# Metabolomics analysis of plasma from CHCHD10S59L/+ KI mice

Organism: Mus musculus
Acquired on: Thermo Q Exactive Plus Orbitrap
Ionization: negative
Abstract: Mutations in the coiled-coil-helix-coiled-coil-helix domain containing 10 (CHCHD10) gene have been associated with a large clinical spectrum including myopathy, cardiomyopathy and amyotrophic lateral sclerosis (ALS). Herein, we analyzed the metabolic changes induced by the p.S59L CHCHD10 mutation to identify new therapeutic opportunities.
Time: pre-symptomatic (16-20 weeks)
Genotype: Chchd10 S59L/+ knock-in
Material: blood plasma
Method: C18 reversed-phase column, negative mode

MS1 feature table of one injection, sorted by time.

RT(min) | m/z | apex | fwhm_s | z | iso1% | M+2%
10.03 | 231.124 | 3.7e5 | 8 | - | - | -
10.03 | 360.240 | 3.0e5 | 4 | 1 | 23 | -
10.03 | 301.166 | 1.7e5 | 6 | - | - | -
10.04 | 387.251 | 2.0e5 | 5 | 1 | 21 | -
10.06 | 350.120 | 7.6e5 | 3 | - | - | -
10.06 | 236.127 | 3.5e5 | 3 | - | - | -
10.06 | 419.277 | 2.1e5 | 4 | 1 | 35 | -
10.06 | 475.183 | 2.5e5 | 4 | - | - | -
10.06 | 344.103 | 2.5e5 | 3 | - | - | -
10.06 | 418.108 | 2.4e5 | 3 | 1 | 22 | -
10.06 | 197.118 | 2.2e5 | 3 | - | - | -
10.06 | 298.098 | 1.8e5 | 3 | - | - | -
10.06 | 412.091 | 1.7e5 | 3 | - | - | -
10.07 | 314.071 | 2.6e5 | 3 | - | - | -
10.07 | 272.104 | 2.3e5 | 3 | - | - | -
10.07 | 335.024 | 5.9e5 | 7 | 1 | 19 | -
10.07 | 417.261 | 5.5e5 | 15 | 1 | 23 | -
10.07 | 134.060 | 3.8e5 | 3 | - | - | -
10.07 | 193.035 | 7.3e5 | 4 | 1 | 7 | -
10.07 | 178.050 | 4.2e5 | 4 | - | - | -
10.08 | 373.187 | 5.2e5 | 3 | 1 | 23 | -
10.08 | 275.151 | 4.6e5 | 5 | 1 | 14 | -
10.08 | 169.086 | 2.1e5 | 4 | - | - | -
10.08 | 325.177 | 1.8e5 | 5 | - | - | -
10.09 | 227.090 | 7.0e5 | 4 | 1 | 9 | -
10.09 | 118.926 | 3.0e5 | 2 | - | - | -
10.10 | 245.103 | 4.8e5 | 4 | 1 | 13 | -
10.10 | 100.932 | 2.3e5 | 5 | - | - | -
10.10 | 276.161 | 2.1e5 | 4 | - | - | -
10.10 | 198.059 | 2.0e5 | 3 | - | - | -
10.11 | 285.135 | 7.0e5 | 4 | 1 | 19 | -
10.11 | 173.118 | 1.7e5 | 5 | - | - | -
10.12 | 345.195 | 1.0e6 | 4 | 1 | 18 | 27
10.12 | 441.171 | 9.4e5 | 4 | 1 | 25 | -
10.12 | 372.214 | 2.0e5 | 4 | 1 | 18 | -
10.12 | 118.926 | 4.0e5 | 2 | - | - | -
10.12 | 309.219 | 2.5e5 | 3 | 1 | 21 | -
10.13 | 259.119 | 3.5e5 | 4 | - | - | -
10.13 | 462.229 | 3.0e5 | 10 | 1 | 24 | -
10.13 | 257.140 | 5.7e5 | 4 | 1 | 16 | -
10.13 | 270.172 | 3.7e5 | 4 | 1 | 18 | -
10.14 | 118.926 | 3.4e5 | 2 | - | - | -
10.15 | 623.419 | 5.7e5 | 3 | 1 | 42 | -
10.15 | 476.244 | 1.8e5 | 9 | - | - | -
10.16 | 360.240 | 1.2e6 | 4 | 1 | 21 | -
10.17 | 118.926 | 3.1e5 | 1 | - | - | -
10.17 | 428.227 | 1.8e5 | 4 | 1 | 25 | -
10.18 | 311.151 | 1.9e5 | 5 | - | - | -
10.19 | 118.926 | 3.2e5 | 2 | - | - | -
10.19 | 221.058 | 2.2e5 | 4 | - | - | -
10.19 | 185.081 | 1.9e5 | 5 | - | - | -
10.19 | 241.108 | 4.5e5 | 8 | 1 | 17 | -
10.19 | 332.151 | 3.4e5 | 4 | 1 | 23 | -
10.19 | 397.235 | 2.2e5 | 3 | 1 | 25 | -
10.20 | 466.222 | 2.0e5 | 3 | 1 | 22 | -
10.21 | 325.214 | 5.5e5 | 4 | 1 | 20 | -
10.22 | 291.122 | 5.6e5 | 4 | 1 | 16 | -
10.22 | 245.140 | 6.5e5 | 4 | 1 | 15 | -
10.22 | 118.926 | 3.7e5 | 1 | - | - | -
10.22 | 589.435 | 2.5e5 | 4 | 1 | 45 | -
10.22 | 357.240 | 2.0e5 | 7 | - | - | -
10.23 | 171.102 | 1.2e6 | 4 | 1 | 9 | -
10.23 | 239.090 | 3.4e5 | 3 | - | - | -
10.24 | 444.218 | 9.4e5 | 4 | - | - | -
10.24 | 211.097 | 3.1e5 | 4 | - | - | -
10.24 | 414.097 | 2.9e5 | 4 | 1 | 25 | 34
10.25 | 118.926 | 3.8e5 | 2 | - | - | -
10.25 | 288.161 | 3.7e5 | 3 | 1 | 25 | -
10.25 | 445.222 | 2.2e5 | 3 | - | - | -
10.25 | 259.155 | 2.2e5 | 4 | - | - | -
10.26 | 285.135 | 5.8e5 | 4 | 1 | 19 | 12
10.26 | 269.046 | 3.3e5 | 3 | - | - | -
10.26 | 229.044 | 1.7e5 | 4 | - | - | -
10.28 | 309.219 | 7.6e5 | 4 | 1 | 20 | -
10.28 | 295.117 | 3.1e5 | 4 | - | - | -
10.28 | 273.135 | 1.2e6 | 4 | 1 | 14 | -
10.28 | 372.214 | 3.1e5 | 3 | - | - | -
10.28 | 420.140 | 3.0e5 | 3 | - | - | -
10.28 | 199.097 | 1.8e5 | 4 | - | - | -
10.28 | 492.079 | 1.8e5 | 2 | - | - | -
10.29 | 285.066 | 6.2e5 | 4 | 1 | 14 | -
10.29 | 248.127 | 4.7e5 | 3 | 1 | 15 | -
10.29 | 430.107 | 4.5e5 | 3 | - | - | -
10.29 | 359.071 | 4.5e5 | 5 | - | - | -
10.29 | 472.230 | 3.2e5 | 2 | 1 | 24 | -
10.29 | 475.279 | 3.2e5 | 2 | 1 | 30 | -
10.29 | 313.177 | 3.0e5 | 10 | - | - | -
10.29 | 447.198 | 2.1e5 | 3 | 1 | 23 | -
10.29 | 212.129 | 1.9e5 | 4 | - | - | -
10.29 | 145.923 | 1.9e5 | 48 | - | - | -
10.29 | 323.021 | 1.8e5 | 4 | - | - | -
10.29 | 168.989 | 1.8e5 | 15 | - | - | -
10.29 | 286.101 | 1.7e5 | 3 | - | - | -
10.29 | 183.102 | 7.1e5 | 4 | 1 | 15 | -
10.29 | 326.071 | 6.5e5 | 3 | 1 | 16 | 13
10.29 | 139.112 | 5.4e5 | 3 | - | - | -
10.29 | 284.104 | 4.9e5 | 3 | - | - | -
10.29 | 118.926 | 3.5e5 | 2 | - | - | -
10.29 | 450.248 | 3.4e5 | 2 | 1 | 29 | -
10.29 | 423.212 | 3.1e5 | 3 | 1 | 27 | -
